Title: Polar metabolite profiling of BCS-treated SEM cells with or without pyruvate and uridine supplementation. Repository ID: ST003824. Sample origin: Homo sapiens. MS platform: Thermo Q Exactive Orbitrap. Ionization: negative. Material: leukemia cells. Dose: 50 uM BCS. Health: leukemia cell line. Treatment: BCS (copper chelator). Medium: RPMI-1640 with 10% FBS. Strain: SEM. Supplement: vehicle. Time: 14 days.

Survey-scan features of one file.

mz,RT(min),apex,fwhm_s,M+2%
91.022,0.39,1.9e6,13,-
91.022,0.67,1.9e6,14,-
91.022,1.00,2.0e6,6,-
91.022,1.19,2.0e6,17,-
885.555,1.73,1.1e7,7,19
339.200,1.75,7.2e6,6,4
654.304,1.75,4.2e6,6,5
325.184,1.76,3.1e7,7,4
788.550,1.76,5.6e6,9,14
883.540,1.76,1.7e6,7,-
311.169,1.78,4.3e7,7,4
297.153,1.78,2.3e7,7,4
283.264,1.78,9.3e6,8,4
766.545,1.78,2.6e6,10,10
312.291,1.78,1.9e6,6,-
284.259,1.78,1.7e6,6,-
255.233,1.82,1.2e7,10,-
349.009,1.83,2.9e6,9,-
91.022,1.83,2.4e6,30,-
180.012,1.83,2.1e6,9,-
265.029,1.83,1.9e6,9,-
379.006,1.85,3.1e8,9,8
422.996,1.85,3.1e8,9,8
226.018,1.85,6.8e7,10,4
242.013,1.85,1.8e7,10,5
454.968,1.85,4.2e6,10,15
332.006,1.85,4.0e6,9,-
153.997,1.85,4.3e7,10,5
333.013,1.85,4.3e7,9,9
350.975,1.85,2.8e7,9,8
306.985,1.85,2.8e7,9,8
847.006,1.85,1.8e7,9,22
152.989,1.85,6.6e6,10,5
347.034,1.85,5.8e6,9,4
364.987,1.85,4.5e6,10,15
820.575,1.85,2.7e6,19,-
260.992,1.85,1.8e6,9,10
846.593,1.85,1.7e6,16,-
276.987,1.85,1.5e6,9,-
408.980,1.87,2.5e6,9,-
169.992,1.88,1.8e6,13,-
374.245,1.90,5.1e6,10,4
293.176,1.90,4.3e6,9,-
274.002,1.90,1.6e6,6,-
309.170,1.92,1.8e6,9,-
547.962,1.95,1.1e7,10,41
763.566,1.97,1.7e6,13,13
171.139,2.00,3.1e6,12,-
157.123,2.02,1.3e7,7,-
192.049,2.07,1.0e7,7,4
333.091,2.07,7.3e6,7,4
165.041,2.07,2.4e6,9,11
289.101,2.07,2.2e6,7,4
143.108,2.10,6.1e6,10,-
94.980,2.17,2.0e6,73,-
242.176,2.20,3.0e7,6,1
129.092,2.22,5.9e6,6,-
457.053,2.22,1.9e6,7,8
153.023,2.25,1.8e6,6,5
228.160,2.30,3.6e6,6,-
503.981,2.32,2.9e6,6,8
155.986,2.32,3.0e7,6,33
115.076,2.32,8.8e6,6,-
125.988,2.32,6.8e6,6,34
199.975,2.32,5.5e6,6,25
236.002,2.32,4.0e6,4,4
161.036,2.32,3.7e6,7,-
129.056,2.32,3.2e6,6,-
192.012,2.32,2.8e6,6,-
141.983,2.32,2.7e6,6,28
135.056,2.35,2.2e7,6,-
259.031,2.35,8.8e6,6,-
379.006,2.35,4.2e6,3,10
422.996,2.35,3.7e6,3,7
394.965,2.35,2.7e6,3,-
237.051,2.35,1.5e6,3,-
165.067,2.35,1.4e6,6,-
91.022,2.65,2.4e6,8,-
91.022,2.75,2.1e6,5,-
170.001,2.80,8.9e6,15,34
161.989,2.82,1.6e6,80,-
446.971,2.85,1.6e7,56,8
150.990,2.85,2.1e6,88,-
147.020,2.87,2.7e6,84,-
94.980,2.87,2.1e6,9,-
91.022,2.87,2.0e6,14,-
259.031,2.89,5.8e6,27,-
164.989,2.90,6.0e6,96,-
178.992,2.98,7.0e7,85,5
148.994,2.98,4.4e7,88,-
193.008,2.98,1.1e7,132,-
150.002,2.98,1.4e6,90,-
222.982,3.00,1.9e7,57,1
120.999,3.00,1.0e7,42,-
366.970,3.05,1.8e6,18,-
121.029,3.10,1.9e6,26,-
94.980,3.18,2.1e6,68,-
110.991,3.30,2.0e6,7,-
319.969,3.32,4.2e6,16,11
381.970,3.32,3.3e6,24,-
410.960,3.33,1.8e7,15,8
91.022,3.35,2.1e6,34,-
396.998,3.37,1.6e6,30,-
458.909,3.38,2.0e7,36,-
124.991,3.38,2.3e6,12,-
460.904,3.45,3.4e6,34,-
110.991,3.48,5.7e6,10,-
124.994,3.50,2.5e6,13,-
274.984,3.55,1.5e6,30,-
426.937,3.57,1.7e8,47,12
292.964,3.57,8.1e6,59,-
365.975,3.57,6.7e6,30,-
338.957,3.57,4.4e6,47,-
110.991,3.60,7.1e6,9,-
107.991,3.60,2.8e6,16,-
228.951,3.65,9.8e6,10,-
126.968,3.65,8.6e6,19,-
142.963,3.65,3.2e6,62,-
129.019,3.67,7.9e6,13,-
123.009,3.72,2.1e6,49,-
170.958,3.72,1.5e6,47,-
184.961,3.75,6.4e7,69,10
110.991,3.80,1.3e7,9,-
822.913,3.82,4.5e6,56,-
289.953,3.82,2.1e6,50,-
291.956,3.82,1.9e6,26,-
257.873,3.82,1.4e6,5,-
257.999,3.84,1.6e6,6,-
382.947,3.89,1.9e6,49,-
257.868,3.89,1.7e6,6,-
106.995,3.92,1.6e6,6,-
154.963,3.94,2.7e7,66,8
126.968,3.94,1.0e7,51,-
151.981,3.94,3.8e6,21,-
152.971,3.94,1.9e6,4,-
257.963,3.99,3.1e6,13,-
94.996,3.99,2.1e6,18,-
110.991,4.02,1.9e7,13,-
823.915,4.02,1.9e6,29,-
824.911,4.02,1.8e6,6,-
153.988,4.02,1.6e6,6,-
257.874,4.04,2.6e6,10,-
106.996,4.04,2.0e6,9,-
258.017,4.06,1.6e6,13,-
395.183,4.06,1.5e6,4,-
394.763,4.06,1.9e6,12,-
262.988,4.13,1.7e6,24,-
110.991,4.16,2.5e7,9,-
258.087,4.16,2.4e6,3,-
134.007,4.16,1.8e6,22,-
261.974,4.16,1.6e6,6,-
138.991,4.19,1.5e6,22,-
107.991,4.21,5.9e6,120,-
395.173,4.21,3.1e6,3,-
94.996,4.21,2.7e6,15,-
106.995,4.21,2.3e6,9,-
257.866,4.21,2.1e6,12,-
395.019,4.23,7.3e6,19,-
155.992,4.24,5.7e6,28,-
201.001,4.24,1.9e6,19,-
154.994,4.24,1.9e6,4,-
151.981,4.26,4.9e6,18,-
257.937,4.30,1.4e6,10,-
153.992,4.31,1.1e7,57,-
394.992,4.31,9.1e6,43,-
155.992,4.33,6.4e6,10,-
87.996,4.33,2.8e6,29,-
394.751,4.33,2.7e6,25,-
395.167,4.33,2.4e6,8,-
258.025,4.33,1.4e6,34,-
198.002,4.36,2.3e6,97,-
259.970,4.36,2.3e6,26,-
243.985,4.36,1.4e6,15,-
139.989,4.38,1.5e7,31,-
235.977,4.38,1.7e6,10,-
258.087,4.40,3.4e6,9,-
394.881,4.40,1.5e6,13,-
206.990,4.41,1.5e6,12,-
394.896,4.43,2.8e6,9,-
124.994,4.43,7.4e6,123,-
214.995,4.43,1.4e6,41,-
106.996,4.46,3.4e6,15,-
122.991,4.48,4.1e7,114,-
795.939,4.48,1.7e6,12,-
212.017,4.48,1.5e6,23,-
154.996,4.48,1.5e6,18,-
152.989,4.50,1.8e8,120,-
110.991,4.50,2.8e7,18,-
204.979,4.50,5.5e6,107,-
306.967,4.50,2.8e6,19,-
262.984,4.50,2.3e6,25,-
139.023,4.50,2.0e6,41,-
228.997,4.50,1.7e6,12,-
259.963,4.50,1.5e6,10,-
154.985,4.53,9.0e6,116,-
155.992,4.53,6.8e6,7,-
189.991,4.53,1.7e6,31,-
87.996,4.55,3.0e6,6,-
212.984,4.55,2.7e6,66,-
257.936,4.57,1.5e6,13,-
